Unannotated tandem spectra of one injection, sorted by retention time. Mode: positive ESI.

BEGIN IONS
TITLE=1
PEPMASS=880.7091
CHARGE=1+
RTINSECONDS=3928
183.992 100
184.962 24
185.903 8
593.679 5
697.740 4
739.701 56
820.556 4
821.672 41
837.748 11
861.994 3
863.078 4
END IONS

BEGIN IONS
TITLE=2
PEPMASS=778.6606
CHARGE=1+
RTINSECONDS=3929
184.003 100
184.980 29
185.994 11
392.329 9
654.692 21
743.739 4
760.692 3
END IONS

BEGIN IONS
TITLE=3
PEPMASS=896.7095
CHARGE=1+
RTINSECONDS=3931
183.972 10
472.276 7
485.310 9
527.392 6
528.210 11
549.531 6
568.276 6
590.363 6
613.507 15
615.280 9
798.466 7
824.810 8
836.630 8
838.826 7
853.684 100
854.744 6
878.820 18
879.584 8
END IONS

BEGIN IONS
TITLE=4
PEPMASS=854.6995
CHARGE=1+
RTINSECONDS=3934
183.964 100
671.898 4
713.784 14
795.753 3
811.124 11
811.735 37
836.546 5
END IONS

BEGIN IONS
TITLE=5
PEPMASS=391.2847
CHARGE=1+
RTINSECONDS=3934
109.113 10
131.030 7
151.064 8
167.047 12
195.017 13
207.076 16
248.939 8
250.921 14
271.331 17
279.252 16
297.212 10
327.053 10
333.289 12
334.154 9
346.964 11
359.169 41
373.334 100
374.276 27
END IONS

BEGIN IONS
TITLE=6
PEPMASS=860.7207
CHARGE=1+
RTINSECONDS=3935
184.120 96
452.138 69
492.355 61
518.357 60
577.276 49
604.540 35
608.714 40
692.406 94
714.728 100
736.707 56
748.445 50
801.653 88
802.616 63
824.804 40
831.547 27
842.257 65
842.896 57
844.000 38
END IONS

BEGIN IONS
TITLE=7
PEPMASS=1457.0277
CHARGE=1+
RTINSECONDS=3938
577.524 20
602.226 40
605.627 47
782.946 20
851.697 29
852.627 100
854.724 31
863.623 22
877.589 37
878.785 34
879.622 52
880.546 36
882.476 17
1269.174 20
1316.380 17
1328.655 18
1396.310 19
1438.734 18
END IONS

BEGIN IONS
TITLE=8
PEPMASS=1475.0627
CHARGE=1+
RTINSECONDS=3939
599.565 35
601.549 26
602.569 30
853.534 56
855.507 27
871.541 84
872.489 30
873.633 93
874.581 83
875.549 100
876.604 56
881.624 54
882.562 32
897.591 27
898.550 33
899.556 73
900.684 39
1456.942 24
END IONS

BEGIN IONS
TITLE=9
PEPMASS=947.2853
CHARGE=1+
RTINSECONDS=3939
306.033 10
455.493 9
492.205 23
518.519 11
520.560 18
641.561 10
722.633 9
764.849 12
820.007 12
859.299 15
864.908 19
868.821 20
886.789 39
887.781 11
903.533 41
908.999 9
928.751 100
929.792 24
END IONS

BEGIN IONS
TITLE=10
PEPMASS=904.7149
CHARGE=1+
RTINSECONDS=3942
184.032 100
592.578 5
763.761 30
845.791 10
861.593 6
886.803 3
END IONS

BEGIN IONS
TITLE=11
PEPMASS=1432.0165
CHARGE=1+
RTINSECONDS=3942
657.462 17
658.377 14
659.908 32
792.850 18
828.147 20
840.439 34
939.952 15
996.956 26
1062.792 16
1064.021 16
1112.121 33
1223.147 26
1315.474 27
1356.315 17
1395.327 22
1396.559 13
1414.523 100
1415.569 20
END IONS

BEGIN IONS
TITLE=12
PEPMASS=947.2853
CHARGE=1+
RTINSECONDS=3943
247.981 14
305.008 14
490.375 15
492.510 11
504.712 13
520.457 34
546.509 22
598.456 10
766.801 17
832.772 15
887.038 14
888.452 42
889.748 100
906.678 15
913.738 12
930.987 30
932.022 23
932.801 10
END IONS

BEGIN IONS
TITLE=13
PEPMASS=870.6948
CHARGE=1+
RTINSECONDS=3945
184.008 100
492.427 4
811.658 6
END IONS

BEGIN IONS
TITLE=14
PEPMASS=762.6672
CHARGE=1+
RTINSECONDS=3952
184.064 100
397.686 6
410.121 6
493.362 8
514.488 5
552.729 11
553.332 9
588.620 13
617.735 24
626.176 5
637.582 14
639.406 49
663.152 6
707.535 7
741.166 7
744.515 15
746.428 11
760.111 14
END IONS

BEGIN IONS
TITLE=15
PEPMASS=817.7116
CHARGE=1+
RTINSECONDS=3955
184.067 100
185.097 21
186.066 7
295.015 6
463.390 30
491.454 9
519.335 24
561.512 17
565.309 18
578.484 8
671.737 11
676.575 7
677.698 9
693.796 46
719.463 7
758.409 8
759.675 20
799.994 46
END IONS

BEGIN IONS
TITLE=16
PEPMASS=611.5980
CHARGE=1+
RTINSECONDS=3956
191.232 23
221.083 19
254.246 13
281.023 36
283.254 35
355.132 54
355.861 25
357.146 100
357.887 14
373.309 31
429.888 31
500.403 16
551.693 36
556.434 34
566.242 12
581.708 24
593.611 66
594.343 69
END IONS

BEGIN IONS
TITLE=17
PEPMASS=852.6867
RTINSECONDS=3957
184.037 97
689.760 4
711.684 36
729.776 9
792.706 7
793.674 55
809.659 100
END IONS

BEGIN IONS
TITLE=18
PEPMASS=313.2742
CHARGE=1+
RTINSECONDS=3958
109.090 24
111.069 6
123.073 16
125.111 7
137.063 10
179.214 3
221.197 7
239.192 94
257.210 100
END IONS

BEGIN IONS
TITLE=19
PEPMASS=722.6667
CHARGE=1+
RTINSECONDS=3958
184.073 100
185.077 27
186.078 11
338.340 5
339.290 6
356.352 4
423.384 6
704.693 3
END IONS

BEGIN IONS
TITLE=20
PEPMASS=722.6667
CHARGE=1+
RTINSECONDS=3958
184.050 19
339.348 8
341.214 5
414.914 5
423.477 11
449.400 5
539.530 6
552.594 5
593.401 7
599.661 34
625.586 24
662.473 6
687.674 45
694.737 5
704.835 6
705.674 78
706.554 49
722.674 100
END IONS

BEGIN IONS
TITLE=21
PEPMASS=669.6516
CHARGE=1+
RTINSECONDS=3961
283.310 13
284.341 13
312.258 22
313.362 10
385.459 7
444.508 6
543.707 7
610.311 11
611.440 9
612.547 10
623.874 8
625.651 5
633.715 12
642.489 6
651.758 100
652.481 24
653.538 5
656.215 6
END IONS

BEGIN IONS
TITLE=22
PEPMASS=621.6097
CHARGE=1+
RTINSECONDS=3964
151.138 10
205.219 11
264.323 14
281.282 10
282.297 19
309.317 11
310.272 9
339.357 9
363.450 43
364.414 100
365.427 59
375.387 13
391.348 15
393.484 36
449.472 10
565.432 17
603.599 41
604.448 20
END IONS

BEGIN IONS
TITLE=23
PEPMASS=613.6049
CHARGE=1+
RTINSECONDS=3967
282.141 12
355.112 20
356.000 12
357.166 24
358.204 12
425.160 11
552.319 13
553.616 17
555.548 14
557.773 11
558.610 12
569.567 29
571.584 20
580.262 12
581.290 10
595.628 100
596.585 21
605.034 12
END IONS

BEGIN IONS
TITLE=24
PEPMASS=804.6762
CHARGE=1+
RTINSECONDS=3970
183.998 100
184.978 24
186.066 6
END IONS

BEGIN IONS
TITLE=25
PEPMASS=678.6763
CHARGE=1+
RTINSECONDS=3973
660.720 100
661.567 30
662.587 6
END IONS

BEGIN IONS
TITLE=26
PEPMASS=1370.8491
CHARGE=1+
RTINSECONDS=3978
443.496 23
533.375 25
646.815 18
690.862 18
742.588 28
792.688 18
813.704 20
984.870 19
1012.725 19
1029.583 24
1192.485 18
1223.720 21
1234.167 25
1314.475 22
1328.302 18
1353.261 46
1354.261 100
1355.121 18
END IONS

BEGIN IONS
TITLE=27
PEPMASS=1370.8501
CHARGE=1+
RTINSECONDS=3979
637.455 56
702.035 30
903.773 30
945.892 28
961.685 44
983.221 43
1047.908 39
1227.498 29
1283.736 51
1296.993 35
1310.230 58
1311.642 35
1339.301 42
1342.972 27
1352.473 100
1353.261 72
1354.107 72
1365.204 30
END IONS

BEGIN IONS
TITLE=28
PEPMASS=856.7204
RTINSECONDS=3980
184.022 100
185.120 9
186.047 14
520.365 4
601.552 3
647.759 3
672.961 5
715.810 85
759.869 4
771.039 4
797.492 11
813.754 6
839.021 11
839.823 7
END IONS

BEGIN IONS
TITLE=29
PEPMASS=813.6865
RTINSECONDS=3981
374.405 13
435.339 33
537.791 11
561.413 10
631.830 21
653.443 14
671.813 28
691.521 8
715.684 12
717.621 8
729.962 17
753.958 38
754.668 48
755.551 15
767.883 11
795.209 62
795.934 100
799.553 21
END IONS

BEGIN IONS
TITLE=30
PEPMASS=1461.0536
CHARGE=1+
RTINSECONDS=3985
699.367 34
743.765 56
798.657 43
805.561 48
857.470 47
859.570 41
864.768 40
876.760 37
885.574 77
900.776 100
901.695 38
941.390 58
1282.683 57
1375.750 52
1387.143 35
1430.968 34
1442.444 80
1443.345 61
END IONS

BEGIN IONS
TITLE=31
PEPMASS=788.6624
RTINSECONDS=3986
176.984 8
184.023 100
185.109 14
264.306 8
307.290 15
503.257 16
504.227 16
507.264 18
509.572 11
517.767 11
647.688 16
678.465 13
729.699 16
732.455 7
742.647 9
745.459 8
752.803 17
763.051 8
END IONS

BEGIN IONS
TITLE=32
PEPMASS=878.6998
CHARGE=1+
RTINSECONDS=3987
183.985 100
592.581 3
737.707 3
818.716 12
819.643 15
835.792 4
END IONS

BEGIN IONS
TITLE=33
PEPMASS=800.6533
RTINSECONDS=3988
184.030 100
186.111 5
395.669 12
409.256 13
415.195 7
450.305 7
462.755 10
547.790 5
548.436 24
560.703 10
601.684 5
676.444 5
702.702 13
703.606 6
741.320 65
772.365 7
781.689 21
782.692 12
END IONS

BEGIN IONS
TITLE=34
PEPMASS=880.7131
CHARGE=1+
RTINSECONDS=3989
183.968 100
185.010 12
186.106 3
697.569 4
739.791 21
820.977 7
821.668 34
862.822 7
END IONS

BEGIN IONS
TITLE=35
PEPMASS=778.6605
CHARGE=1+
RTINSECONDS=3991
183.975 100
184.965 28
185.981 7
392.371 8
593.757 3
654.638 33
719.670 6
743.745 5
760.657 10
END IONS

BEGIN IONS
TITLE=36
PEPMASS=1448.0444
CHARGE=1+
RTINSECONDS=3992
573.670 46
574.619 35
575.494 51
601.808 28
719.472 20
845.528 22
847.543 42
848.654 63
849.724 48
873.572 45
874.575 19
875.583 93
876.687 100
1257.353 26
1352.288 24
1387.999 21
1412.742 30
1431.326 48
END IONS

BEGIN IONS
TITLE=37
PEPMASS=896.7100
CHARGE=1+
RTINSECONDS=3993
184.089 84
306.094 29
490.522 29
492.437 64
572.480 73
573.450 26
613.601 52
615.632 25
628.631 25
639.681 23
712.562 29
833.716 23
837.080 62
837.890 46
840.313 21
878.014 54
878.753 100
893.885 23
END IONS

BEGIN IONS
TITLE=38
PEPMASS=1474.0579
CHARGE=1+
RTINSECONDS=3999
557.460 26
599.505 25
602.679 29
849.642 29
856.727 27
858.489 25
871.521 41
873.650 76
874.655 33
875.523 100
876.709 53
878.762 44
881.511 63
897.557 33
899.469 46
900.668 27
1413.097 25
1421.507 27
END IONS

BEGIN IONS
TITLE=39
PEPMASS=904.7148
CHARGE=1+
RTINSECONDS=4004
184.043 100
520.515 6
592.247 7
617.736 3
721.667 6
763.798 10
781.866 3
844.593 21
845.697 54
846.724 7
861.779 12
886.994 4
END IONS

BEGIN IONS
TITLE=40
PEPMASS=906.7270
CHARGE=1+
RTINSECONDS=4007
184.054 16
429.128 12
619.736 8
621.794 10
624.636 8
650.807 6
655.399 8
723.736 37
724.646 6
736.035 7
764.594 9
770.609 6
814.508 6
846.424 16
847.853 100
862.625 6
878.979 8
897.473 6
END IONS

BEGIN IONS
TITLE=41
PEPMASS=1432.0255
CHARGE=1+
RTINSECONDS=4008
580.620 43
607.500 35
852.142 31
852.786 72
853.698 97
854.611 100
855.704 31
908.863 31
956.527 28
1035.861 30
1092.763 32
1369.901 33
1371.776 73
1373.137 44
1384.349 33
1385.466 28
1388.406 35
1414.188 37
END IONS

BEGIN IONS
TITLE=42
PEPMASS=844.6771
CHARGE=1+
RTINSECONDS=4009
184.061 100
580.531 5
661.926 4
703.766 5
785.726 38
826.745 11
END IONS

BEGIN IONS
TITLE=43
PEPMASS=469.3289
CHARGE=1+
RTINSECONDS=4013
329.262 100
END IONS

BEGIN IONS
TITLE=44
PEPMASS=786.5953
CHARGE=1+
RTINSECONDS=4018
184.019 50
427.116 11
503.317 64
504.326 14
505.237 11
534.344 42
590.649 16
643.446 21
663.524 35
667.615 10
692.302 11
727.767 10
744.973 10
758.829 23
768.602 100
769.691 11
773.287 11
777.686 10
END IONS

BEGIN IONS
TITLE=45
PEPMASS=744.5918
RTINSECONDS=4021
184.011 100
461.462 4
462.336 3
474.411 4
487.395 12
504.485 4
603.599 69
684.584 22
685.525 10
725.788 11
726.771 16
727.619 7
END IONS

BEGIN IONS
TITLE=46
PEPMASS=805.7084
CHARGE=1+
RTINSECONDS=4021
125.000 3
146.982 6
184.073 100
185.077 28
186.078 25
187.081 5
623.505 4
682.646 5
END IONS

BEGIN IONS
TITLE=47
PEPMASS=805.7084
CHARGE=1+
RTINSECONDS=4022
183.959 76
185.055 20
186.059 28
420.316 13
446.356 14
621.808 11
623.598 30
665.701 14
682.691 48
708.538 24
711.116 12
746.979 17
747.644 100
748.725 12
763.695 23
777.932 11
788.755 62
789.668 30
END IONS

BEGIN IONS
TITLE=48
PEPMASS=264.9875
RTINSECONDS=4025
221.992 4
222.977 100
223.978 55
224.979 15
264.987 85
END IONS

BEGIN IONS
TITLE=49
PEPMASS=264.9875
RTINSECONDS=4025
83.113 3
95.120 4
123.080 8
137.183 6
151.173 4
153.122 4
162.077 3
163.057 3
167.037 5
205.179 5
207.261 4
209.170 6
219.166 8
221.145 10
223.118 12
237.168 4
246.294 20
247.206 100
END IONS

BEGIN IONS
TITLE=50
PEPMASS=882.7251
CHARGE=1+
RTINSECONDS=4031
184.003 65
185.035 6
186.141 8
500.416 11
532.467 5
594.915 6
600.426 27
736.461 5
741.806 12
759.547 6
822.673 10
823.806 100
824.785 15
839.161 7
839.807 29
864.097 28
865.156 20
865.788 19
END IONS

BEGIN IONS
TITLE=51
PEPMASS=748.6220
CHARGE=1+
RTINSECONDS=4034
184.034 100
185.157 14
197.243 12
325.295 13
345.281 42
351.380 16
471.863 10
483.460 12
491.443 18
505.551 11
520.047 13
523.742 10
678.041 14
687.721 14
702.459 12
730.180 34
731.004 23
743.229 12
END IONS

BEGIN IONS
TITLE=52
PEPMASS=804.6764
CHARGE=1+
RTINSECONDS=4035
184.073 100
185.062 18
186.110 8
497.458 4
520.277 3
544.456 4
641.732 4
671.765 3
703.894 3
706.827 5
745.741 5
760.427 3
786.815 6
END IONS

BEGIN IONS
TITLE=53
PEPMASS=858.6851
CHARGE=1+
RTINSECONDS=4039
184.000 69
575.554 3
602.593 4
717.763 100
799.907 4
840.841 3
841.541 3
END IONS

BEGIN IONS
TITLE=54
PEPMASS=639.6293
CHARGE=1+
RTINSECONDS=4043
283.199 61
284.266 52
311.307 75
312.287 34
356.298 8
365.316 12
383.231 10
386.881 11
429.455 11
485.365 11
514.443 9
565.833 11
568.483 9
580.288 19
583.513 32
621.512 100
622.547 35
630.977 11
END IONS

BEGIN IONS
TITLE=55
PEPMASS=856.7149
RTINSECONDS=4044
184.111 100
185.098 28
482.501 10
548.844 10
571.295 8
572.141 9
573.757 10
574.633 14
600.704 16
672.615 12
673.580 17
686.874 9
769.768 11
796.359 13
798.937 12
812.624 8
837.046 9
838.679 31
END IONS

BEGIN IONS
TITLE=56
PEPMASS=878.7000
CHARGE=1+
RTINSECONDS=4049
184.000 100
283.274 6
311.378 3
695.638 5
737.877 3
818.618 13
819.661 46
END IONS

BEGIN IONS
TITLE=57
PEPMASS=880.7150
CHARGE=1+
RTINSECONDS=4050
184.015 100
184.956 3
697.760 4
739.763 22
757.745 3
821.773 20
837.698 45
863.123 3
END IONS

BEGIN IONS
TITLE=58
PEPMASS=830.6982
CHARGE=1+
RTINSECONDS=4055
183.980 100
184.958 16
186.073 4
689.664 22
771.557 3
812.853 9
END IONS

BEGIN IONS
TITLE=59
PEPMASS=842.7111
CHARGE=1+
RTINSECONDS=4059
184.104 88
261.288 18
461.420 19
503.295 20
586.964 33
589.686 19
601.612 24
611.782 27
648.632 19
659.835 16
697.708 24
718.745 100
719.939 47
771.903 16
782.702 23
784.362 18
824.017 46
833.551 24
END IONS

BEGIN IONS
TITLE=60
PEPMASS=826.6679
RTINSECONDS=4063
184.092 12
343.804 8
493.354 10
496.537 6
503.296 5
515.566 6
542.595 7
597.515 18
598.660 18
613.598 8
625.478 9
766.943 16
767.728 100
781.081 12
791.786 6
808.028 13
808.892 41
809.625 5
END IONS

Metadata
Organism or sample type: Homo sapiens
Instrument: LTQ Orbitrap Velos
Study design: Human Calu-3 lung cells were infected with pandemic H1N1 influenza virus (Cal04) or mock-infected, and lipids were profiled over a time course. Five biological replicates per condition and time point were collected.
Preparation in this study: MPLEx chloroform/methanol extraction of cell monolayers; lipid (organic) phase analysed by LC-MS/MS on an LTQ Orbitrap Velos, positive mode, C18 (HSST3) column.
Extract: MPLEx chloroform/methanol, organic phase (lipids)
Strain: Calu-3
Treatment: mock infection
Time: 7 h
Method: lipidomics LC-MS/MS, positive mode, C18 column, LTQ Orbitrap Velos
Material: cultured lung cells, lipid extract
Data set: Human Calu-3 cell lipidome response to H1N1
